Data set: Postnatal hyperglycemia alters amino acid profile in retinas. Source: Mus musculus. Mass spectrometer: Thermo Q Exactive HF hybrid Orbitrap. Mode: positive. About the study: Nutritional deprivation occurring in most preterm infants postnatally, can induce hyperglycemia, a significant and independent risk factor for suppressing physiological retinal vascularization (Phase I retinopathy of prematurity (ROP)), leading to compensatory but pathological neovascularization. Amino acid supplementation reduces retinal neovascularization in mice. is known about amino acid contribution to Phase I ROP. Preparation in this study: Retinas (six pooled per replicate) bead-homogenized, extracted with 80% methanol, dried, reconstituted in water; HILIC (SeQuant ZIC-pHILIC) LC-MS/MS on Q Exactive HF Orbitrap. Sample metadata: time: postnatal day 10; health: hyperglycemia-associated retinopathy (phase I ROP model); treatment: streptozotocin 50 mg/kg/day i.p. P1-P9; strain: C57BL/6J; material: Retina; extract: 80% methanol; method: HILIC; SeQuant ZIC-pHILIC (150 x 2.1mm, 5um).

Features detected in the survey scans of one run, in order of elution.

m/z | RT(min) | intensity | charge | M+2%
147.108 | 12.05 | 6.8e4 | - | -
130.061 | 12.05 | 6.2e4 | - | -
453.101 | 12.05 | 5.6e4 | - | -
178.009 | 12.05 | 4.9e4 | - | -
468.064 | 12.05 | 4.8e4 | - | -
193.030 | 12.05 | 4.4e4 | - | -
213.094 | 12.05 | 4.0e4 | - | -
198.052 | 12.07 | 2.5e5 | - | -
119.058 | 12.07 | 1.7e5 | - | -
329.149 | 12.07 | 1.1e5 | - | -
375.198 | 12.07 | 1.1e5 | - | -
238.092 | 12.07 | 9.8e4 | - | -
220.081 | 12.07 | 8.6e4 | - | -
164.085 | 12.07 | 5.6e4 | - | -
643.093 | 12.07 | 4.8e4 | - | -
148.073 | 12.07 | 4.8e4 | - | -
400.075 | 12.07 | 4.3e4 | - | -
106.030 | 12.09 | 3.0e5 | - | -
263.073 | 12.09 | 2.4e5 | - | -
118.038 | 12.09 | 2.4e5 | - | -
336.069 | 12.09 | 1.3e5 | - | -
124.087 | 12.09 | 1.1e5 | - | -
246.079 | 12.09 | 9.2e4 | - | -
216.005 | 12.09 | 7.7e4 | - | -
147.044 | 12.09 | 7.5e4 | - | -
225.054 | 12.09 | 6.8e4 | - | -
427.151 | 12.09 | 6.8e4 | - | -
111.056 | 12.09 | 6.8e4 | - | -
92.047 | 12.09 | 6.0e4 | - | -
72.082 | 12.09 | 5.7e4 | - | -
130.967 | 12.09 | 5.7e4 | - | -
100.051 | 12.09 | 5.7e4 | - | -
741.127 | 12.09 | 5.1e4 | - | -
249.108 | 12.09 | 4.9e4 | - | -
113.108 | 12.09 | 4.4e4 | - | -
306.093 | 12.09 | 4.2e4 | - | -
93.045 | 12.09 | 3.9e4 | - | -
158.154 | 12.12 | 1.8e5 | - | -
276.035 | 12.12 | 1.5e5 | - | -
156.042 | 12.12 | 1.1e5 | - | -
428.179 | 12.12 | 1.1e5 | - | -
191.984 | 12.12 | 8.8e4 | - | -
187.019 | 12.12 | 7.4e4 | - | -
156.113 | 12.12 | 7.1e4 | - | -
683.121 | 12.12 | 5.8e4 | - | -
491.175 | 12.12 | 5.5e4 | - | -
147.109 | 12.12 | 5.2e4 | - | -
101.071 | 12.12 | 5.0e4 | - | -
183.894 | 12.12 | 4.2e4 | - | -
823.145 | 12.12 | 4.1e4 | - | -
302.063 | 12.14 | 1.7e5 | - | -
258.118 | 12.14 | 1.7e5 | - | -
309.129 | 12.14 | 1.6e5 | - | -
284.053 | 12.14 | 9.2e4 | - | -
252.107 | 12.14 | 9.0e4 | - | -
427.099 | 12.14 | 8.7e4 | - | -
345.141 | 12.14 | 8.7e4 | - | -
219.097 | 12.14 | 5.6e4 | - | -
97.029 | 12.14 | 5.5e4 | - | -
176.145 | 12.17 | 3.6e5 | 1 | -
318.177 | 12.17 | 2.9e5 | 1 | -
106.070 | 12.17 | 2.6e5 | - | -
276.201 | 12.17 | 2.1e5 | - | -
277.116 | 12.17 | 1.7e5 | - | -
713.132 | 12.17 | 1.5e5 | - | -
511.097 | 12.17 | 1.3e5 | - | -
459.185 | 12.17 | 1.2e5 | - | -
159.112 | 12.17 | 1.2e5 | - | -
259.092 | 12.17 | 1.1e5 | - | -
342.070 | 12.17 | 1.0e5 | - | -
150.034 | 12.17 | 1.0e5 | - | -
192.080 | 12.17 | 1.0e5 | - | -
359.169 | 12.17 | 8.6e4 | - | -
194.045 | 12.17 | 8.4e4 | - | -
325.119 | 12.17 | 7.8e4 | - | -
212.150 | 12.17 | 7.2e4 | - | -
430.086 | 12.17 | 6.4e4 | - | -
360.060 | 12.17 | 6.2e4 | - | -
347.025 | 12.17 | 6.0e4 | - | -
213.087 | 12.17 | 4.6e4 | - | -
231.064 | 12.17 | 4.6e4 | - | -
249.063 | 12.17 | 4.5e4 | - | -
150.014 | 12.17 | 4.4e4 | - | -
551.231 | 12.17 | 4.1e4 | - | -
120.102 | 12.17 | 4.1e4 | - | -
245.562 | 12.20 | 2.4e5 | 2 | -
100.022 | 12.20 | 2.1e5 | - | -
275.052 | 12.20 | 2.0e5 | - | -
378.071 | 12.20 | 1.9e5 | - | -
136.062 | 12.20 | 1.6e5 | - | -
138.055 | 12.20 | 1.2e5 | - | -
431.073 | 12.20 | 1.2e5 | - | -
114.055 | 12.20 | 1.1e5 | - | -
487.155 | 12.20 | 1.1e5 | - | -
395.109 | 12.20 | 1.0e5 | - | -
133.097 | 12.20 | 1.0e5 | - | -
193.032 | 12.20 | 8.6e4 | - | -
168.065 | 12.20 | 6.7e4 | - | -
264.040 | 12.20 | 6.6e4 | - | -
290.020 | 12.20 | 6.3e4 | - | -
451.215 | 12.20 | 6.3e4 | - | -
160.073 | 12.20 | 5.7e4 | - | -
387.190 | 12.20 | 4.8e4 | - | -
487.207 | 12.20 | 4.8e4 | - | -
819.124 | 12.20 | 4.4e4 | - | -
405.009 | 12.20 | 4.1e4 | - | -
177.100 | 12.23 | 3.8e5 | - | -
234.025 | 12.23 | 1.5e5 | - | -
70.066 | 12.23 | 1.3e5 | - | -
351.198 | 12.23 | 1.3e5 | - | -
188.055 | 12.23 | 1.3e5 | - | -
422.036 | 12.23 | 9.3e4 | - | -
387.139 | 12.23 | 4.9e4 | - | -
423.077 | 12.23 | 4.8e4 | - | -
184.029 | 12.25 | 4.1e5 | - | -
200.103 | 12.25 | 1.5e5 | - | -
214.014 | 12.25 | 9.7e4 | - | -
191.985 | 12.25 | 8.8e4 | - | -
164.055 | 12.25 | 8.8e4 | - | -
216.614 | 12.25 | 5.4e4 | - | -
205.029 | 12.25 | 5.1e4 | - | -
176.067 | 12.27 | 1.6e5 | - | -
158.092 | 12.27 | 5.6e4 | - | -
96.045 | 12.27 | 4.5e4 | - | -
216.014 | 12.27 | 4.4e4 | - | -
130.098 | 12.27 | 4.0e4 | - | -
176.145 | 12.29 | 3.7e5 | - | -
159.113 | 12.29 | 1.2e5 | - | -
115.087 | 12.29 | 1.2e5 | - | -
432.220 | 12.29 | 9.3e4 | - | -
443.134 | 12.29 | 7.3e4 | - | -
206.079 | 12.29 | 4.3e4 | - | -
176.059 | 12.31 | 2.3e5 | - | -
305.145 | 12.31 | 1.9e5 | 1 | -
292.102 | 12.31 | 7.4e4 | - | -
159.039 | 12.31 | 7.3e4 | - | -
142.050 | 12.31 | 6.6e4 | - | -
205.135 | 12.31 | 5.6e4 | - | -
180.044 | 12.31 | 4.4e4 | - | -
615.155 | 12.34 | 4.4e5 | 1 | 7
324.059 | 12.34 | 2.7e5 | - | -
630.071 | 12.34 | 1.7e5 | 1 | -
227.064 | 12.34 | 8.7e4 | - | -
652.053 | 12.34 | 7.1e4 | - | -
274.092 | 12.34 | 6.2e4 | - | -
319.119 | 12.34 | 4.5e4 | 2 | -
235.913 | 12.34 | 4.2e4 | - | -
336.140 | 12.36 | 3.0e5 | 1 | -
260.053 | 12.36 | 1.7e5 | - | -
122.027 | 12.36 | 4.0e4 | - | -
239.031 | 12.38 | 1.3e5 | - | -
250.093 | 12.38 | 1.2e5 | - | -
257.042 | 12.38 | 8.4e4 | - | -
297.034 | 12.38 | 6.4e4 | - | -
637.137 | 12.38 | 6.4e4 | - | -
171.005 | 12.38 | 4.7e4 | - | -
360.150 | 12.40 | 1.8e5 | 1 | -
298.096 | 12.40 | 7.4e4 | - | -
272.171 | 12.40 | 5.6e4 | - | -
282.035 | 12.40 | 4.1e4 | - | -
358.122 | 12.42 | 2.8e5 | 1 | -
332.156 | 12.42 | 2.3e5 | 1 | -
241.129 | 12.42 | 1.9e5 | 1 | -
246.156 | 12.42 | 8.0e4 | - | -
218.113 | 12.42 | 5.4e4 | - | -
188.115 | 12.42 | 5.2e4 | - | -
349.054 | 12.45 | 3.5e5 | 1 | -
302.164 | 12.45 | 1.7e5 | 2 | -
149.056 | 12.45 | 1.3e5 | - | -
371.036 | 12.45 | 8.1e4 | - | -
164.067 | 12.45 | 7.5e4 | - | -
148.004 | 12.45 | 7.0e4 | - | -
178.059 | 12.45 | 4.0e4 | - | -
128.954 | 12.47 | 9.8e4 | - | -
169.986 | 12.47 | 5.4e4 | - | -
255.064 | 12.49 | 3.0e5 | 1 | -
365.105 | 12.49 | 2.8e5 | 1 | -
213.048 | 12.49 | 2.0e5 | - | -
137.046 | 12.49 | 1.6e5 | - | -
277.046 | 12.49 | 6.3e4 | - | -
162.087 | 12.49 | 5.6e4 | - | -
105.043 | 12.49 | 4.0e4 | - | -
139.018 | 12.51 | 2.1e5 | - | -
234.077 | 12.51 | 2.0e5 | - | -
450.158 | 12.51 | 1.2e5 | 1 | -
330.073 | 12.51 | 1.2e5 | - | -
255.008 | 12.51 | 8.3e4 | - | -
284.085 | 12.51 | 7.6e4 | - | -
253.008 | 12.51 | 7.4e4 | - | -
123.041 | 12.51 | 7.0e4 | - | -
260.074 | 12.51 | 5.2e4 | - | -
218.150 | 12.54 | 9.9e4 | - | -
95.061 | 12.54 | 8.5e4 | - | -
156.042 | 12.54 | 8.1e4 | - | -
231.026 | 12.54 | 6.7e4 | - | -
244.165 | 12.54 | 4.2e4 | - | -
134.081 | 12.56 | 4.4e5 | 1 | -
170.012 | 12.56 | 1.6e5 | - | -
257.074 | 12.56 | 9.2e4 | - | -
156.112 | 12.56 | 8.6e4 | - | -
